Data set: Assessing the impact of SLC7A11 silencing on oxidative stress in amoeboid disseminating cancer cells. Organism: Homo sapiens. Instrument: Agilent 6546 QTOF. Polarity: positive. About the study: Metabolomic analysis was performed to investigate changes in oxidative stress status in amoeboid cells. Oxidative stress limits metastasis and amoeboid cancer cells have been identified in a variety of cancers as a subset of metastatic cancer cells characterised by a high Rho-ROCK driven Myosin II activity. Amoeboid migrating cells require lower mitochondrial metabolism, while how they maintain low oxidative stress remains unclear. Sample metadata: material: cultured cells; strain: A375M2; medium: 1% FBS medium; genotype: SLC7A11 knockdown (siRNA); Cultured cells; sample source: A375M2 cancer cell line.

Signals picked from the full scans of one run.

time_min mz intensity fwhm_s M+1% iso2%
9.39 331.073 3.5e4 13 - -
9.39 385.972 3.2e4 13 13 -
9.47 246.168 5.0e4 7 14 -
9.50 180.062 6.4e4 31 11 -
9.52 261.122 3.3e5 6 17 2
9.52 329.109 2.1e5 5 18 3
9.52 307.127 1.1e5 6 20 4
9.52 130.158 1.0e5 5 9 -
9.52 135.067 8.4e4 6 11 -
9.55 437.233 1.0e5 5 23 6
9.57 197.127 1.2e6 6 12 1
9.57 265.114 1.4e5 6 14 4
9.57 243.132 1.0e5 6 14 3
9.60 181.096 1.8e5 6 11 -
9.60 229.099 1.3e5 6 12 6
9.60 275.104 8.3e4 6 14 6
9.60 246.168 2.9e4 5 - -
9.62 483.151 8.3e4 11 28 9
9.62 304.094 8.0e4 12 16 7
9.62 201.068 6.4e4 12 11 6
9.62 596.133 6.3e4 11 29 15
9.62 298.568 6.0e4 13 30 -
9.62 370.104 3.7e4 11 22 6
9.64 558.184 2.1e6 11 26 8
9.64 580.165 7.9e5 10 25 8
9.64 362.239 1.1e5 7 23 3
9.64 291.093 5.9e4 6 15 -
9.64 772.092 5.5e4 13 31 8
9.64 611.481 3.6e4 5 36 -
9.64 287.068 3.0e4 11 13 -
9.64 602.146 2.8e4 13 31 -
9.75 481.259 9.5e4 6 25 6
9.75 174.184 7.2e4 5 14 -
9.79 118.920 8.0e4 134 - -
9.82 102.925 3.2e4 95 - -
9.82 116.940 3.1e4 90 - -
9.85 236.898 3.9e4 90 - -
9.92 525.285 8.3e4 5 26 6
10.05 181.096 1.4e5 6 11 -
10.05 229.099 1.1e5 6 12 5
10.05 275.104 4.1e4 6 13 -
10.05 297.086 3.6e4 6 13 -
10.09 569.311 7.6e4 5 27 8
10.10 475.322 1.2e5 5 29 5
10.14 211.143 2.4e6 6 13 1
10.14 257.148 3.9e5 6 15 3
10.14 318.140 3.1e5 5 20 3
10.14 143.081 1.5e5 6 8 -
10.14 155.080 5.2e4 6 11 -
10.14 279.130 3.6e4 5 - -
10.17 857.265 3.8e4 8 59 -
10.17 779.789 2.9e4 8 - -
10.17 952.404 2.9e4 8 89 -
10.19 779.607 5.1e4 7 - -
10.19 779.516 4.8e4 8 - -
10.19 857.465 4.4e4 8 - -
10.19 779.425 4.3e4 8 - -
10.19 857.366 4.2e4 9 - -
10.19 779.699 4.1e4 8 - -
10.19 857.566 3.9e4 8 - -
10.19 952.515 3.7e4 8 - -
10.19 714.640 3.2e4 8 - -
10.20 714.725 2.9e4 8 - -
10.24 613.337 6.4e4 6 30 -
10.29 211.143 1.6e6 6 12 1
10.29 257.148 2.1e5 6 15 -
10.29 169.096 1.5e5 6 12 -
10.29 155.080 1.0e5 6 11 -
10.34 196.906 1.2e5 99 - -
10.37 657.362 5.9e4 6 31 -
10.39 475.322 2.3e5 5 27 5
10.45 588.405 4.2e4 5 33 -
10.49 701.388 3.4e4 5 38 -
10.49 362.189 2.9e4 5 - -
10.52 120.055 9.9e4 10 8 -
10.52 318.140 6.2e4 5 18 -
10.72 372.120 1.2e5 14 20 -
10.72 326.114 3.8e4 14 19 -
10.74 348.114 6.6e4 6 17 -
10.77 211.143 1.3e6 6 13 1
10.77 318.140 3.0e5 5 18 -
10.77 169.096 1.6e5 6 11 -
10.77 279.129 1.5e5 5 15 -
10.77 257.148 1.4e5 6 15 -
10.77 126.054 1.3e5 7 6 -
10.77 155.080 8.9e4 6 9 -
10.77 355.061 3.3e4 5 26 -
10.79 296.158 5.1e4 6 18 -
10.82 348.235 3.5e4 7 26 -
10.87 394.101 4.8e4 15 - -
10.94 300.335 2.9e4 8 - -
10.95 211.142 1.5e6 5 12 -
10.95 279.129 2.2e5 5 16 -
10.95 257.147 1.5e5 6 16 -
10.95 143.080 1.0e5 5 - -
10.95 296.158 9.0e4 6 17 -
10.95 318.140 6.1e4 6 - -
10.95 155.080 3.3e4 5 - -
10.95 1022.119 2.9e4 8 - -
11.00 394.101 5.4e4 6 - -
11.00 326.114 3.0e4 6 - -
11.02 348.113 4.5e4 6 - -
11.07 304.209 3.0e4 4 - -
11.17 273.165 3.0e4 9 - -
11.24 318.139 5.7e4 6 - -
11.24 304.209 3.1e4 5 - -
11.30 309.124 3.6e4 6 - -
11.39 188.069 6.3e4 5 14 -
11.39 330.142 3.5e4 6 29 -
11.39 284.136 3.4e4 5 - -
11.44 158.959 7.8e4 37 - -
11.44 176.969 7.2e4 18 - -
11.45 390.878 7.0e4 14 - -
11.47 335.098 1.2e5 6 23 3
11.50 360.119 1.7e6 6 18 6
11.50 741.212 1.0e5 6 39 14
11.50 261.088 1.0e5 6 12 -
11.50 287.067 7.1e4 6 12 -
11.50 126.054 6.4e4 7 9 -
11.50 218.046 4.3e4 5 - -
11.50 169.095 3.0e4 5 - -
11.50 574.028 3.0e4 6 - -
11.52 382.101 1.8e6 6 18 6
11.52 332.124 7.7e4 5 17 -
11.52 398.074 6.2e4 6 19 14
11.52 235.072 5.4e4 5 14 -
11.52 155.080 5.2e4 6 - -
11.57 352.123 9.0e4 5 21 -
11.57 188.069 7.8e4 5 11 -
11.57 284.136 6.6e4 5 18 -
11.57 330.142 4.7e4 5 23 -
11.59 245.126 8.2e5 5 16 2
11.59 299.107 3.0e5 6 15 3
11.59 291.131 1.7e5 6 21 -
11.59 119.072 1.4e5 5 11 -
11.59 118.064 5.5e4 5 - -
11.59 313.113 3.9e4 6 - -
11.67 247.103 3.3e4 6 - -
11.69 443.186 2.9e4 6 - -
11.77 200.141 3.1e4 4 - -
11.90 324.047 9.5e4 6 13 -
11.92 1050.366 2.9e4 5 - -
11.92 1200.130 2.8e4 5 - -
11.97 353.218 1.1e5 5 31 -
11.97 162.125 3.6e4 5 - -
12.07 245.126 8.8e5 6 15 2
12.07 313.112 2.8e5 5 18 -
12.07 119.071 1.4e5 6 11 -
12.07 291.130 1.1e5 6 18 -
12.07 118.064 5.4e4 6 - -
12.14 185.112 4.5e4 5 - -
12.35 399.195 1.1e5 5 22 -
12.40 318.138 2.8e4 6 - -
12.42 1022.431 8.3e4 12 - -
12.42 1278.287 4.4e4 13 - -
12.42 1277.536 4.4e4 12 175 -
12.42 929.483 4.1e4 11 - -
12.42 1278.411 3.7e4 11 - -
12.42 931.754 3.6e4 8 - -
12.42 929.392 3.6e4 10 - -
12.42 1299.780 3.2e4 12 - -
12.42 1460.468 3.1e4 12 - -
12.42 1022.931 3.1e4 13 - -
12.42 1135.586 2.9e4 12 304 -
12.42 1280.658 2.8e4 10 - -
12.44 1022.632 8.2e4 11 - -
12.44 1022.531 8.0e4 12 - -
12.44 1277.912 7.9e4 12 - -
12.44 1135.811 7.9e4 11 14 -
12.44 1136.145 7.5e4 13 - -
12.44 1277.787 7.3e4 12 - -
12.44 1277.661 6.2e4 11 92 -
12.44 929.667 5.3e4 11 - -
12.44 929.575 4.9e4 11 - -
12.44 929.758 4.7e4 11 - -
12.44 1024.729 4.2e4 9 - -
12.44 1024.829 3.9e4 11 - -
12.44 1460.325 3.8e4 11 - -
12.44 1460.181 3.2e4 12 - -
12.44 1299.906 3.1e4 13 - -
12.44 931.664 3.1e4 11 - -
12.44 929.939 3.1e4 11 - -
12.44 1024.529 3.1e4 13 74 -
12.44 1299.656 2.8e4 12 92 -
12.45 367.233 1.4e5 5 27 -
12.45 1022.331 6.7e4 12 65 -
12.45 1135.700 5.4e4 11 161 -
12.45 1022.230 4.4e4 12 128 -
12.45 929.848 4.1e4 10 - -
12.45 1024.629 3.8e4 12 - -
12.45 190.083 3.6e4 5 - -
12.45 1136.480 3.2e4 12 - -
12.47 372.148 4.5e4 6 - -
12.49 243.276 8.3e4 5 16 -
12.49 425.379 7.4e4 6 30 -
12.50 443.184 6.4e4 6 24 -
12.52 298.318 5.2e4 6 20 -
12.75 443.184 4.0e4 6 21 -
12.90 385.142 7.5e4 6 19 -
13.10 460.351 1.1e5 6 31 8
